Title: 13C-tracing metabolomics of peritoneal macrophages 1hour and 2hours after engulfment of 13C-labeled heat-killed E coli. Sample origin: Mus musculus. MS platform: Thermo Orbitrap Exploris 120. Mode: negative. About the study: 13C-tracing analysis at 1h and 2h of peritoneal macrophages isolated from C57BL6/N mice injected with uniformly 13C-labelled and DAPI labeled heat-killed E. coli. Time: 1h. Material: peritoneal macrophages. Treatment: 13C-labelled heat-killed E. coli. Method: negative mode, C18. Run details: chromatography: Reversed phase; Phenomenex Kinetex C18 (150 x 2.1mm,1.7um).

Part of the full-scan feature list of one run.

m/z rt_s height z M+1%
166.994 33 9.9e4 - -
158.893 33 8.9e4 - -
428.956 33 8.3e4 - -
344.006 33 2.3e5 - -
674.032 33 1.8e5 - -
115.040 33 1.5e5 - -
335.035 33 1.3e5 - -
589.060 33 9.7e4 - -
378.019 33 5.0e5 - -
719.098 33 4.6e5 - -
448.989 33 3.3e5 - -
757.045 33 3.1e5 - -
268.916 33 2.2e5 - -
741.067 33 1.4e5 - -
121.016 33 1.0e5 - -
160.038 33 9.8e4 - -
411.042 33 2.8e5 - -
855.021 33 2.1e5 - -
775.017 33 1.8e5 - -
431.000 33 9.9e4 - -
120.032 34 3.9e5 - -
606.984 34 2.6e5 - -
442.980 34 1.8e5 - -
720.938 34 3.7e5 - -
356.999 34 3.6e5 - -
488.986 34 2.9e5 - -
441.972 34 2.2e5 - -
266.958 34 1.4e5 - -
85.029 34 1.3e5 - -
245.078 34 1.1e5 - -
73.029 34 9.7e4 - -
96.021 34 8.3e4 - -
229.012 34 6.3e5 - -
624.801 34 5.9e5 - -
445.977 34 5.6e5 - -
640.934 34 5.1e5 1 44
147.030 34 4.3e5 - -
509.007 34 3.9e5 - -
289.068 34 3.6e5 - -
171.006 34 2.8e5 - -
166.975 34 2.5e5 - -
364.944 34 2.2e5 - -
412.870 34 2.2e5 - -
510.859 34 2.1e5 - -
204.051 34 2.0e5 - -
413.027 34 2.0e5 - -
326.989 34 1.9e5 - -
244.023 34 1.7e5 - -
818.915 34 1.3e5 - -
114.020 34 1.2e5 - -
537.954 34 9.4e4 - -
412.882 34 5.8e5 - -
526.824 34 5.1e5 - -
640.140 34 4.4e5 - -
428.847 34 3.9e5 - -
178.940 34 3.6e5 - -
99.926 34 2.2e5 - -
98.956 34 2.2e5 - -
190.036 34 1.9e5 - -
230.007 34 1.4e5 - -
644.943 34 1.4e5 - -
270.867 34 1.1e5 - -
217.866 34 7.8e4 - -
268.870 35 3.8e5 - -
115.004 35 3.5e5 - -
237.989 35 3.1e5 - -
330.871 35 3.0e5 - -
267.072 35 2.0e5 - -
122.970 35 1.7e5 - -
488.877 35 1.6e5 - -
193.035 35 1.4e5 - -
510.847 35 1.3e5 - -
250.860 35 1.2e5 - -
102.056 35 1.1e5 - -
561.931 35 9.9e4 - -
165.040 35 4.0e5 - -
88.988 35 3.4e5 - -
245.043 35 3.3e5 - -
87.009 35 3.0e5 - -
80.975 35 2.7e5 - -
198.893 35 1.7e5 - -
421.005 35 1.3e5 - -
280.036 35 1.3e5 - -
105.019 35 1.3e5 - -
145.051 35 1.2e5 - -
80.963 35 1.1e5 - -
180.860 35 1.0e5 - -
366.847 35 8.6e4 - -
197.895 35 6.3e5 - -
179.892 35 4.1e5 - -
254.913 35 3.5e5 - -
215.869 35 3.5e5 - -
178.884 35 3.5e5 - -
157.863 35 3.1e5 - -
477.949 35 2.8e5 - -
134.018 35 2.5e5 - -
445.053 35 2.4e5 - -
208.867 35 2.3e5 - -
190.892 35 2.2e5 - -
146.867 35 2.1e5 - -
129.019 35 2.1e5 - -
198.899 35 1.9e5 - -
161.046 35 1.6e5 - -
201.071 35 1.2e5 - -
138.890 35 1.1e5 - -
180.900 35 9.4e4 - -
379.972 36 5.7e5 - -
137.892 36 4.1e5 - -
156.866 36 2.9e5 - -
168.043 36 2.9e5 - -
192.889 36 2.9e5 - -
308.099 36 2.3e5 - -
72.993 36 1.9e5 - -
381.969 36 1.6e5 - -
347.040 36 5.8e5 - -
368.985 36 4.8e5 - -
369.983 36 4.1e5 - -
122.976 36 4.0e5 - -
351.012 36 4.0e5 - -
75.009 36 1.8e5 - -
236.866 36 6.1e5 - -
366.984 36 1.8e5 - -
129.056 36 1.6e5 - -
104.035 36 1.6e5 - -
243.967 36 1.3e5 - -
300.877 36 6.2e5 - -
302.874 36 6.0e5 - -
312.903 36 2.8e5 - -
302.856 36 2.6e5 - -
68.996 36 1.8e5 - -
242.919 37 6.3e5 - -
408.922 37 6.2e5 - -
490.925 37 5.9e5 - -
258.931 37 5.6e5 - -
504.940 37 5.5e5 - -
246.960 37 5.4e5 - -
244.898 37 5.3e5 - -
370.017 37 5.1e5 - -
422.920 37 4.9e5 - -
396.896 37 4.5e5 - -
310.906 37 4.3e5 - -
244.916 37 4.3e5 - -
408.904 37 4.2e5 - -
183.963 37 4.2e5 - -
336.948 37 3.9e5 - -
326.901 37 3.6e5 - -
392.909 37 3.6e5 - -
336.930 37 3.5e5 - -
200.973 37 3.5e5 - -
490.907 37 3.3e5 - -
474.912 37 3.3e5 - -
630.887 37 3.2e5 - -
560.902 37 3.0e5 - -
320.935 37 3.0e5 - -
476.909 37 2.9e5 - -
546.886 37 2.8e5 - -
356.001 37 2.7e5 - -
101.024 37 2.7e5 - -
126.003 37 2.6e5 - -
484.941 37 2.4e5 - -
644.902 37 2.2e5 - -
628.890 37 2.1e5 - -
185.043 37 2.0e5 - -
88.040 37 2.0e5 - -
186.957 37 1.8e5 - -
260.910 37 1.7e5 - -
712.889 37 1.7e5 - -
98.025 37 1.6e5 - -
394.888 37 1.5e5 - -
652.934 37 4.9e5 - -
452.020 37 4.8e5 - -
572.928 37 4.7e5 - -
184.960 37 4.5e5 - -
666.950 37 4.4e5 - -
288.014 37 3.8e5 - -
586.944 37 3.8e5 - -
418.951 37 3.6e5 - -
504.923 37 3.5e5 - -
438.004 37 3.5e5 - -
307.027 37 3.4e5 - -
200.955 37 3.2e5 - -
556.915 37 2.9e5 - -
668.946 37 2.9e5 - -
566.944 37 2.7e5 - -
402.938 37 2.6e5 - -
608.908 37 2.5e5 - -
638.918 37 2.4e5 - -
254.944 37 2.4e5 - -
558.912 37 2.3e5 - -
642.905 37 2.3e5 - -
402.974 37 2.2e5 - -
758.898 37 2.0e5 - -
170.044 37 2.0e5 - -
225.024 37 1.7e5 - -
424.934 37 1.5e5 - -
586.905 37 1.1e5 - -
476.892 37 1.0e5 - -
682.923 37 1.0e5 - -
514.951 37 5.6e5 - -
359.998 37 4.9e5 - -
